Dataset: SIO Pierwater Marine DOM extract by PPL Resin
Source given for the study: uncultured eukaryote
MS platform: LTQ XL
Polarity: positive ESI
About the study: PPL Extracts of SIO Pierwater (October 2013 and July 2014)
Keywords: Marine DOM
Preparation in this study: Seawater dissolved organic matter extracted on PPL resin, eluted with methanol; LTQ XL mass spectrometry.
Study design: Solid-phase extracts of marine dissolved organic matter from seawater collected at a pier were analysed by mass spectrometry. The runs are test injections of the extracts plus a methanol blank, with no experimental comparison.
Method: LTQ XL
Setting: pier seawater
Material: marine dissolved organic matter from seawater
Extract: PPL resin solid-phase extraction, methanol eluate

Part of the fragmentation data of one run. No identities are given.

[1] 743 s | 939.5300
907.580 100
906.707 80
921.593 71
920.782 47
895.036 23
811.577 23
895.666 21
903.644 21
879.545 18
865.566 17
889.626 14
902.779 13
863.610 13
877.664 12
878.835 11
922.517 10
851.665 10
908.640 10
875.575 8
859.489 8
864.620 7
911.503 7
909.632 7
901.680 7
795.515 6
849.456 5
793.575 5
810.931 5
819.702 5
777.699 5
807.544 5
821.675 5
835.664 5
721.759 5
735.614 5
736.762 5

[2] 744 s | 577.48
545.313 100
559.385 66
533.371 40
517.412 33
503.266 22
515.322 20
501.367 14
541.407 12
489.419 10
546.410 10
560.409 8
549.410 8
475.347 8
519.360 7
449.416 7
547.391 7
473.332 7
513.341 6
531.428 6
433.360 6
431.242 5
445.333 5
461.439 5
457.237 4
477.335 4

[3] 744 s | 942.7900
910.543 100
924.511 65
911.543 40
898.611 30
925.598 24
906.642 17
868.562 14
899.544 11
815.608 10
912.574 10
814.662 9
882.633 9
883.563 8
880.514 8
907.707 8
866.604 8
878.552 7
869.655 7
892.602 7
913.588 6
826.408 6
812.430 6
840.495 6
657.694 5
863.568 5
933.609 5
914.503 5
811.336 5
767.427 5
905.477 5
926.596 5
904.609 5
824.793 5
837.724 4
881.446 4
797.628 4

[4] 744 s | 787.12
754.460 100
755.527 79
769.503 68
768.501 63
742.359 30
725.427 26
743.571 25
726.509 23
727.549 17
713.527 15
751.435 15
712.520 14
758.537 13
711.652 12
736.528 12
750.356 12
756.584 12
659.533 11
710.290 10
759.543 9
722.290 9
698.650 9
658.514 8
699.554 8
655.612 7
669.358 7
649.597 7
515.265 6
638.363 6
609.905 6
737.528 6
685.527 6
724.422 6
545.840 6
667.510 5
601.436 5

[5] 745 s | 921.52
889.461 100
903.662 74
877.575 31
902.832 31
888.594 29
847.580 22
861.568 16
793.617 15
876.620 11
885.645 11
833.549 9
890.518 9
893.622 9
845.495 8
891.619 8
859.476 8
871.609 7
803.417 6
775.758 6
819.446 6
883.646 6
805.651 6
857.468 6
759.624 5
862.528 5
846.651 5
628.600 5
904.631 5
875.631 4
870.363 4
575.448 4

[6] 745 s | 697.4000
665.466 100
679.425 72
664.555 49
678.479 31
653.446 28
637.423 18
661.453 17
635.440 17
623.431 15
569.458 11
583.590 10
621.369 9
633.476 9
636.561 9
680.563 9
647.338 8
565.393 8
652.576 7
667.540 7
666.522 7
609.445 6
660.674 6
634.638 5
607.431 5
535.446 5
622.482 5
537.316 5
669.495 5
493.436 4
595.291 4
551.363 4
579.477 4

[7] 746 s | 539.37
507.291 100
521.350 68
479.306 35
495.337 35
465.389 27
522.396 17
508.259 17
477.352 16
463.172 14
480.335 11
506.688 11
435.356 10
503.334 10
475.380 9
489.391 8
496.344 8
421.324 7
511.441 7
451.346 6
466.409 6
520.504 6
411.409 6
447.323 6
509.360 6
523.446 5
478.373 5
433.234 5
367.198 5
493.315 4

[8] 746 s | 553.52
521.323 100
535.422 56
493.285 37
509.405 32
479.384 22
491.425 13
517.334 9
477.273 8
449.396 7
523.463 7
407.312 7
425.350 7
465.406 7
451.333 6
467.451 6
435.387 6
536.504 6
463.433 5
393.221 5
522.394 5
489.305 5
433.281 4
507.341 4
367.325 4

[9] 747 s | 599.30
485.503 100
567.387 43
581.474 43
580.575 23
372.443 20
566.700 15
555.377 15
539.423 13
525.399 11
453.479 9
468.403 8
467.423 7
563.472 7
435.436 7
355.373 6
537.418 5
471.340 4
209.241 4

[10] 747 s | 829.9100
797.472 100
811.465 67
798.534 39
785.474 30
812.522 24
701.342 19
769.535 15
793.594 13
755.604 11
767.431 11
770.604 10
786.504 8
725.461 6
768.517 6
702.440 6
779.334 6
794.526 6
741.378 6
683.573 5
657.544 5
765.587 5
753.404 5
639.358 5
756.568 5
742.417 4
667.614 4
669.413 4
791.566 4
629.479 4
799.524 4

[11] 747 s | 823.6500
791.521 100
805.529 53
779.578 30
763.571 23
749.572 21
761.524 16
787.507 14
806.535 14
792.510 12
695.612 10
735.437 10
677.464 9
795.577 7
773.510 7
663.170 7
621.442 6
793.787 6
733.471 6
691.391 5
719.372 5
777.564 5
661.434 5
679.474 5
759.511 5
633.472 5
785.540 5
780.570 4
741.414 4
705.575 4

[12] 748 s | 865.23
832.565 100
833.489 83
847.575 74
846.557 69
821.560 32
805.654 29
820.487 24
828.782 20
790.533 20
804.488 18
791.541 16
802.756 12
829.700 12
834.676 11
737.472 11
814.608 10
803.617 9
819.364 9
736.571 9
789.539 8
776.519 8
831.679 8
689.603 7
775.462 7
633.384 7
777.627 7
837.697 6
761.617 6
705.315 6
726.562 6
848.691 6
719.482 6
801.546 5
734.567 5
687.609 5
733.570 5

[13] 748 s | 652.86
621.365 100
620.361 83
634.433 60
635.412 57
609.429 28
593.464 25
608.541 20
579.376 18
617.350 14
592.387 14
591.329 11
602.427 10
616.437 10
525.377 9
578.361 8
577.377 8
549.432 8
565.368 8
603.387 7
607.545 7
521.521 6
588.364 6
623.502 6
576.411 6
524.583 6
563.326 5
625.492 5
636.398 5
590.429 5
535.405 5
589.577 5
551.397 5
509.333 4
548.431 4
495.403 4

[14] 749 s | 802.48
770.439 100
784.570 98
771.414 45
758.558 41
785.611 34
783.942 27
742.544 22
769.614 20
740.366 19
729.404 18
766.593 17
743.523 17
728.506 16
674.420 12
772.521 11
741.622 11
727.592 10
670.392 10
752.346 10
671.484 10
774.505 9
697.440 8
554.547 8
673.458 8
655.533 8
726.334 7
712.430 7
759.613 7
652.484 7
477.659 7
757.592 7
751.582 6
538.633 6
775.307 6
723.495 6
738.568 6

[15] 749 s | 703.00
671.417 100
670.437 100
684.475 77
685.468 75
659.449 40
658.510 23
615.543 19
643.512 19
575.476 17
667.489 16
629.486 14
666.495 13
641.596 12
642.466 11
628.500 10
574.507 8
640.469 8
627.417 8
673.484 7
657.458 7
639.527 7
557.445 6
652.386 6
599.405 6
601.364 6
653.450 6
686.530 6
585.464 5
638.407 5
665.649 5
626.416 5
614.540 5
613.439 4
623.512 4
675.435 4
572.457 4

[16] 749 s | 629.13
597.386 100
611.415 83
596.367 81
610.425 60
585.419 38
584.700 29
568.356 26
569.446 26
567.331 22
593.393 19
541.451 18
555.460 16
583.499 14
592.223 13
566.369 13
553.396 13
552.272 12
554.607 9
525.277 9
601.435 9
527.563 8
598.437 8
582.537 8
539.226 8
612.765 7
557.598 7
535.493 7
497.427 7
526.594 6
560.318 6
540.232 6
565.414 6
542.561 5
564.566 5
510.229 5
501.425 5

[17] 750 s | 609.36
577.457 100
591.437 70
565.293 38
549.185 32
535.435 23
547.510 20
576.854 19
590.573 16
521.347 11
481.291 11
573.592 11
533.397 10
550.307 8
505.537 8
579.502 7
519.204 7
419.170 7
449.407 6
491.418 6
578.485 6
507.208 6
559.415 5
453.358 5
517.422 5
477.287 5
581.416 5
447.378 4
572.816 4
503.144 4

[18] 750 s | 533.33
501.333 100
515.290 72
489.297 44
473.253 32
459.341 25
471.267 23
500.595 16
445.259 14
487.215 10
505.329 9
431.307 8
457.434 8
503.343 8
405.262 7
502.419 6
516.441 6
469.342 6
497.433 6
475.429 6
443.401 5
429.401 5
413.280 5
417.307 5
387.210 5
461.358 4
455.099 4
474.310 4
403.347 4
447.312 4
373.230 4

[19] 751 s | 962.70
944.522 100
930.643 99
918.584 37
931.572 34
929.953 32
834.691 26
945.550 26
902.634 23
926.632 19
932.734 19
901.858 16
888.679 15
919.361 15
900.540 14
898.569 11
876.790 11
760.492 10
904.526 10
816.620 10
886.554 9
786.663 9
874.578 9
933.870 9
830.712 9
887.764 8
934.550 8
829.840 8
912.480 7
882.701 7
873.531 6
691.819 6
777.704 6
846.479 6
908.657 6
903.544 6
935.647 6

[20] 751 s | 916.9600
884.539 100
898.512 80
885.516 71
899.561 49
872.579 30
873.556 24
788.526 17
856.565 17
857.430 17
880.565 15
789.523 14
881.554 12
842.624 12
843.543 11
855.592 9
771.433 9
887.658 9
854.586 7
840.487 6
814.561 6
889.590 6
785.543 6
867.632 6
812.529 6
787.486 6
828.535 6
871.506 5
829.548 5
852.370 5
866.456 5
815.415 5
826.537 5
841.463 5
657.444 5
756.605 5
870.237 5

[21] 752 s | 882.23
849.514 100
863.535 80
850.514 62
864.557 34
837.532 31
846.560 19
738.528 19
821.570 18
807.540 18
845.478 17
753.486 15
808.536 13
822.601 13
805.651 11
819.577 11
838.541 10
820.712 10
754.550 10
595.409 8
831.566 7
832.690 7
739.566 7
806.636 7
635.320 7
793.578 6
865.506 6
851.570 6
695.589 5
735.556 5
852.844 5
817.469 5
607.189 5
791.514 5
792.657 5
661.895 4
818.626 4

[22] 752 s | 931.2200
898.532 100
899.528 94
912.571 73
913.555 45
886.562 31
887.472 25
857.628 22
802.611 21
871.576 21
870.447 14
869.579 12
894.493 12
803.615 11
900.608 11
868.579 11
856.579 11
855.566 9
902.573 8
895.590 8
854.464 8
872.693 7
799.553 7
880.515 7
785.627 7
769.611 6
842.681 6
827.677 6
866.441 6
829.409 6
881.534 5
885.540 5
843.690 5
903.657 5
784.746 5
752.879 5
850.539 5

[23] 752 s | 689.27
657.407 100
671.439 73
656.357 46
670.455 39
645.476 31
601.478 30
653.442 17
629.493 17
627.487 15
615.392 13
561.432 12
644.510 10
639.489 9
613.372 8
625.443 8
672.627 7
628.424 7
652.486 6
643.410 6
587.482 6
614.388 6
573.162 6
659.351 5
612.491 5
626.615 5
560.673 5
638.469 5
599.461 5
658.432 5
600.384 4
651.583 4

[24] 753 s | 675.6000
643.388 100
657.375 63
631.504 27
644.475 21
658.450 19
639.391 14
615.393 14
547.395 13
601.404 12
613.461 12
599.407 9
587.387 7
616.380 7
625.432 7
630.849 6
645.488 6
632.530 6
611.373 5
602.401 5
557.402 4
647.414 4

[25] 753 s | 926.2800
893.561 100
907.637 66
894.520 37
881.630 33
908.602 29
865.573 20
889.489 18
895.517 17
866.518 13
797.518 13
882.567 13
851.572 13
863.562 13
849.474 9
864.632 9
890.586 7
861.486 7
835.566 6
793.484 6
892.908 6
779.531 6
837.689 6
765.304 6
711.664 5
709.639 5
852.611 5
836.878 5
739.582 5
825.624 4
875.492 4
838.787 4
811.152 4
665.629 4
795.544 4
807.453 4

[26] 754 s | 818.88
787.499 100
786.465 100
800.526 85
801.575 67
775.540 33
774.523 27
782.606 21
757.552 19
783.558 18
690.585 17
759.434 17
745.492 15
691.480 13
758.552 13
744.560 11
731.552 10
773.458 9
717.515 9
768.484 9
687.521 8
756.548 8
791.540 8
789.606 7
703.607 7
741.897 7
743.646 7
788.537 7
715.614 7
772.349 6
736.786 6
701.480 6
730.508 6
656.507 6
739.438 5
754.555 5
629.509 5

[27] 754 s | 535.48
503.289 100
517.327 58
491.326 38
475.208 26
461.307 19
473.365 17
447.305 13
504.268 10
499.263 10
518.414 9
459.287 9
505.308 7
489.288 7
407.337 7
476.381 6
431.318 6
507.375 6
485.341 5
433.408 5
445.338 5
417.425 4
403.160 4
405.271 4
471.362 4

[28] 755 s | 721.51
689.394 100
703.348 64
661.336 34
677.361 26
647.469 20
645.447 11
633.470 9
685.354 9
659.471 9
593.390 9
631.355 9
690.410 7
671.404 7
678.491 7
561.374 7
589.427 7
657.528 7
691.554 7
617.605 6
619.488 6
704.454 6
693.464 5
675.425 5
603.457 5
629.338 4
575.559 4
563.296 4

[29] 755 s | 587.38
555.304 100
569.436 55
570.483 55
543.425 43
527.416 23
475.540 19
513.354 18
525.397 18
362.418 13
457.475 12
541.359 11
551.378 11
499.445 10
459.384 10
511.275 10
559.304 9
537.349 8
568.696 8
469.198 8
483.251 8
523.414 7
557.396 7
455.397 6
556.317 5
578.370 5
497.324 5
373.321 5
485.363 5
549.502 4
443.501 4
383.287 4
507.335 4
544.435 4

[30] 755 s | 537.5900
505.272 100
519.348 60
477.214 35
493.326 32
475.368 18
463.285 16
506.334 13
501.359 11
520.325 9
461.411 9
507.410 9
449.313 7
433.344 7
478.308 6
473.224 6
435.421 5
409.369 5
419.359 5
405.344 5
391.292 4
464.254 4
487.221 4
